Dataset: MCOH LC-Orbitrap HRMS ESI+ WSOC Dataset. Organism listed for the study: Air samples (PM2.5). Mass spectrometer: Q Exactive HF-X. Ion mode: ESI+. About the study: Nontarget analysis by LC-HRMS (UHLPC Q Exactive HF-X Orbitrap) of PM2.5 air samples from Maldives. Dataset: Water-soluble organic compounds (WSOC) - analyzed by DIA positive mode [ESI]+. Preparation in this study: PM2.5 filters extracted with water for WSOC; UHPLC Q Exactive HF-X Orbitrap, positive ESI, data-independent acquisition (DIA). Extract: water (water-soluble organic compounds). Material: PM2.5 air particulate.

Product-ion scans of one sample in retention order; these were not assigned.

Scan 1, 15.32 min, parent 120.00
50.015 218
51.023 209
53.039 192
55.054 310
58.065 141
59.049 142
65.039 357
67.054 277
69.070 119
79.059 459
81.077 171
91.059 999
93.074 218
95.053 272
98.987 118
103.056 160
105.046 201
105.071 353

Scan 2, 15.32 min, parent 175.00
55.054 517
65.039 539
79.059 429
81.077 609
83.093 482
91.059 913
93.074 562
95.090 537
105.071 963
107.087 531
115.054 579
119.085 999
121.101 460
128.062 588
131.085 490
133.101 370
145.101 600
159.117 949

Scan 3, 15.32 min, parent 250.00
59.061 204
65.039 210
77.041 186
79.059 232
81.077 358
91.059 558
93.074 262
95.090 320
105.071 299
107.087 215
109.101 185
119.085 414
121.101 999
133.101 211
145.101 250
159.117 409
161.132 782
201.163 293

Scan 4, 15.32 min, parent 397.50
55.054 54
59.061 999
67.054 52
69.070 28
79.059 62
81.077 51
83.057 35
91.059 142
93.074 36
95.090 40
98.987 50
105.071 55
107.087 35
109.101 34
117.070 30
119.085 332
120.089 30
393.085 76

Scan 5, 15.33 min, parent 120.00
50.015 230
51.023 209
53.039 191
55.054 297
58.065 135
59.049 159
65.039 315
67.054 268
69.070 114
79.059 442
81.077 186
91.059 999
93.074 226
95.053 245
98.987 119
103.056 175
105.046 178
105.071 333

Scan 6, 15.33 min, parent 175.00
55.054 460
65.039 473
79.059 361
81.077 610
83.093 506
91.059 831
93.074 539
95.090 529
105.071 853
107.087 536
115.054 553
119.085 999
121.101 433
128.062 524
131.085 482
133.101 363
145.101 617
159.117 962

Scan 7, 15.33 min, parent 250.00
59.061 220
65.039 212
79.059 252
81.077 373
91.059 579
93.074 304
95.090 344
105.071 352
107.087 258
109.101 222
115.054 210
119.085 455
121.101 999
133.101 215
145.101 281
159.117 466
161.132 845
201.163 303

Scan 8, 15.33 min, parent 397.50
55.054 58
59.061 999
67.054 60
69.070 28
79.059 63
81.077 51
83.057 27
91.059 135
93.074 38
95.090 42
98.987 47
105.071 56
107.087 33
109.101 34
117.070 26
119.085 295
120.089 27
393.085 44

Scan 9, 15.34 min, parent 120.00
50.015 220
51.023 219
53.039 217
55.054 367
58.065 171
59.049 199
60.045 139
65.039 414
67.054 330
79.059 496
81.077 229
91.059 999
93.074 230
95.053 290
98.987 136
103.056 167
105.046 190
105.071 355

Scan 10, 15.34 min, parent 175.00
55.054 686
65.039 573
69.070 423
79.059 412
81.077 696
83.093 662
91.059 968
93.074 585
95.090 620
105.071 921
107.087 559
115.054 635
119.085 999
121.101 453
128.062 557
131.085 463
145.101 615
159.117 943

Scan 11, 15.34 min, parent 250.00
59.061 198
65.039 214
79.059 248
81.077 375
91.059 539
93.074 271
95.090 323
105.071 335
107.087 240
109.101 210
115.054 199
119.085 431
121.101 999
133.101 209
145.101 268
159.117 480
161.132 764
201.163 292

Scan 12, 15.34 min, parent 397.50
55.054 56
57.070 25
59.061 999
67.054 59
69.070 30
79.059 62
81.077 56
91.059 127
93.074 36
95.053 26
95.090 41
98.987 47
105.071 58
107.087 33
109.101 32
117.070 25
119.085 252
393.085 33

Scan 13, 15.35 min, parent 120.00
50.015 213
51.023 231
53.039 227
55.054 398
58.065 198
59.049 269
59.073 164
60.045 168
65.039 358
67.054 362
79.059 497
81.077 266
91.059 999
93.074 237
95.053 292
98.987 164
105.046 187
105.071 352

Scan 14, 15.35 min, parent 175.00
55.054 707
65.039 620
79.059 458
81.077 697
83.093 741
91.059 988
93.074 624
95.090 632
105.071 926
107.087 564
115.054 638
119.085 999
121.101 433
128.062 565
131.085 471
133.101 394
145.101 524
159.117 896

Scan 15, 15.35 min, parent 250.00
59.061 244
65.039 253
79.059 306
81.077 400
91.059 636
93.074 329
95.090 375
105.071 353
107.087 288
109.101 235
115.054 249
119.085 423
121.101 999
133.101 238
145.101 285
159.117 463
161.132 793
201.163 279

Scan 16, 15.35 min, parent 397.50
55.054 66
57.070 29
59.061 999
67.054 73
69.070 38
79.059 72
81.077 69
91.059 143
93.074 43
95.053 33
95.090 50
98.987 56
105.071 67
107.087 36
109.101 40
115.054 27
117.070 30
119.085 231

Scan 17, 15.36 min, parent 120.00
50.015 210
51.023 215
53.039 257
55.054 457
58.065 284
59.049 274
59.073 212
60.045 173
65.039 394
67.054 386
79.059 500
81.077 258
91.059 999
93.074 223
95.053 288
98.987 165
105.046 214
105.071 366

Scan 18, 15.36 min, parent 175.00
55.054 766
65.039 618
79.059 508
81.077 694
83.093 857
91.059 964
93.074 619
95.090 647
105.071 897
107.087 584
115.054 647
119.085 999
121.101 442
128.062 584
131.085 468
133.101 428
145.101 540
159.117 856

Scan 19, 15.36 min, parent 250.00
55.054 248
65.039 271
79.059 324
81.077 444
91.059 675
93.074 329
95.090 437
105.071 387
107.087 292
109.101 270
115.054 272
119.085 473
121.101 999
133.101 252
145.101 279
159.117 467
161.132 749
201.163 282

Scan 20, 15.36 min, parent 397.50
53.039 26
55.054 71
57.070 26
59.061 999
67.054 84
69.070 41
79.059 77
81.077 68
91.059 135
93.074 46
95.053 32
95.090 49
98.987 51
105.071 63
107.087 36
109.101 40
119.085 172
128.062 26

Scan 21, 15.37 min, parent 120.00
50.015 208
51.023 179
53.039 241
55.054 503
58.065 301
59.049 306
59.073 202
60.045 213
65.039 376
67.054 394
79.059 508
81.077 305
91.059 999
93.074 243
95.053 315
98.987 221
105.046 231
105.071 381

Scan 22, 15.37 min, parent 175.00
55.054 869
65.039 598
67.054 435
79.059 503
81.077 700
83.093 997
91.059 999
93.074 596
95.090 627
105.071 871
107.087 632
115.054 614
119.085 890
121.101 458
128.062 518
131.085 436
145.101 484
159.117 710

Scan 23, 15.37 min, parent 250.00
55.054 282
65.039 307
79.059 390
81.077 489
91.059 788
93.074 342
95.090 444
105.071 408
107.087 307
109.101 330
115.054 327
119.085 471
121.101 999
128.062 282
145.101 289
159.117 482
161.132 713
201.163 271

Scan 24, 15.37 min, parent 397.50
55.054 72
59.061 999
67.054 91
69.070 40
79.059 83
81.077 79
91.059 141
93.074 49
95.053 39
95.090 61
98.987 52
105.071 70
107.087 39
109.101 44
115.054 31
119.085 161
121.101 30
213.148 32

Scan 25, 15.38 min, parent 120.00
51.023 229
53.039 246
55.054 589
58.065 350
59.049 314
59.073 300
60.045 227
65.039 401
67.054 440
79.059 519
81.077 316
91.059 999
93.074 256
95.053 296
98.987 229
105.046 218
105.071 395
118.086 224

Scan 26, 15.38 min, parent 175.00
55.054 919
65.039 656
67.054 454
79.059 541
81.077 779
83.093 996
91.059 999
93.074 652
95.090 695
100.115 507
105.071 901
107.087 702
115.054 679
119.085 916
121.101 487
128.062 537
145.101 453
159.117 707

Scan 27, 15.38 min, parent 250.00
55.054 366
65.039 371
67.054 343
79.059 438
81.077 564
91.059 890
93.074 412
95.090 572
105.071 407
107.087 368
109.101 383
115.054 373
119.085 499
121.101 999
128.062 307
145.101 310
159.117 486
161.132 752

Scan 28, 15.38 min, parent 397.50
55.054 74
59.061 999
67.054 94
69.070 45
79.059 88
81.077 84
91.059 143
93.074 51
95.053 40
95.090 65
98.987 54
105.071 74
107.087 41
109.101 52
117.070 30
119.085 140
121.101 32
213.148 34

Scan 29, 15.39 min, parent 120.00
50.015 224
53.039 249
55.054 655
58.065 387
59.049 337
59.073 315
60.045 224
65.039 416
67.054 497
79.059 531
81.077 345
91.059 999
93.074 269
95.053 323
98.987 249
105.046 231
105.071 332
118.086 254

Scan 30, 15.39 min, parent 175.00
55.054 831
65.039 539
67.054 394
69.070 388
79.059 456
81.077 664
83.093 999
91.059 878
93.074 534
95.053 418
95.090 583
100.115 483
105.071 733
107.087 542
115.054 497
119.085 711
128.062 401
159.117 490
